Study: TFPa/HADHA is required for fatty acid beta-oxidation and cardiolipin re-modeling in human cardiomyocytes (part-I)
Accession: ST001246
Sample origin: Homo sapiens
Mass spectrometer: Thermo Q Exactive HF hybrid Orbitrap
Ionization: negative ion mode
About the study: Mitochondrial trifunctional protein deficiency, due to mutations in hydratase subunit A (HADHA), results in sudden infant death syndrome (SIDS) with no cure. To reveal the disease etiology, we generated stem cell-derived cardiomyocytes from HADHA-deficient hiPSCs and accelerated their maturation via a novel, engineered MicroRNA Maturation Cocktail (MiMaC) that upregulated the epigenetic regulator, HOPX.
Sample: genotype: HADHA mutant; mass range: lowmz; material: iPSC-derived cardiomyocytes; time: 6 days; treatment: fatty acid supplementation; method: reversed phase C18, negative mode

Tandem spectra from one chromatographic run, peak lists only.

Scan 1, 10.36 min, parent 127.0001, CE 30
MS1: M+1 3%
(77.6346 : 90),
(100.6806 : 80),
(104.5985 : 88),
(108.9403 : 87),
(122.4097 : 100)

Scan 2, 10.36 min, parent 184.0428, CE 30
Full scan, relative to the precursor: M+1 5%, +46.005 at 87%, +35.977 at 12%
(76.9687 : 4),
(94.9796 : 3),
(157.0513 : 1),
(166.0321 : 13),
(182.0274 : 2),
(184.0428 : 100)

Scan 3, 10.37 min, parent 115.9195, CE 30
(89.0134 : 34),
(97.9883 : 7),
(99.9245 : 16),
(115.9196 : 100)

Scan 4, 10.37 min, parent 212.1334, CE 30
(92.0493 : 26),
(134.0270 : 6),
(136.0427 : 20),
(141.0004 : 28),
(146.0965 : 46),
(148.1121 : 100),
(156.0114 : 19)

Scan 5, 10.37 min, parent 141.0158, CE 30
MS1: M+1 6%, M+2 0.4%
(75.4659 : 78),
(83.6270 : 78),
(89.8014 : 83),
(94.3079 : 100),
(95.5355 : 81),
(118.6407 : 82),
(119.0356 : 91)

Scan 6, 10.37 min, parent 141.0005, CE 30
(76.7236 : 78),
(91.2138 : 83),
(98.9547 : 92),
(100.2025 : 100),
(101.9151 : 91)

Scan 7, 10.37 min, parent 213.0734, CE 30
(92.0493 : 15),
(93.0526 : 21),
(136.0430 : 13),
(137.0457 : 7),
(141.0007 : 15),
(142.0038 : 21),
(147.0999 : 49),
(148.1123 : 8),
(149.1157 : 100),
(156.0115 : 9),
(157.0154 : 15)

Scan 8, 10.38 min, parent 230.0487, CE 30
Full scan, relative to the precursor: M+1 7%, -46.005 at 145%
(73.0831 : 30),
(94.1555 : 33),
(184.0428 : 56),
(217.5674 : 100)

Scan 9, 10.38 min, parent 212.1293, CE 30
(92.0494 : 31),
(136.0425 : 19),
(141.0004 : 30),
(146.0966 : 42),
(148.1122 : 100),
(156.0114 : 16)

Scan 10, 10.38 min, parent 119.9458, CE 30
(77.2255 : 96),
(78.4816 : 100)

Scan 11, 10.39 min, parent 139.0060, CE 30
(96.9588 : 100),
(139.0060 : 36)

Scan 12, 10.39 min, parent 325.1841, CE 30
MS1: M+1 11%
(79.9086 : 1),
(92.9267 : 3),
(141.8306 : 1),
(150.9514 : 1),
(183.0122 : 3),
(184.0199 : 1),
(188.9713 : 1),
(249.2177 : 1),
(310.1911 : 1),
(325.1846 : 100)
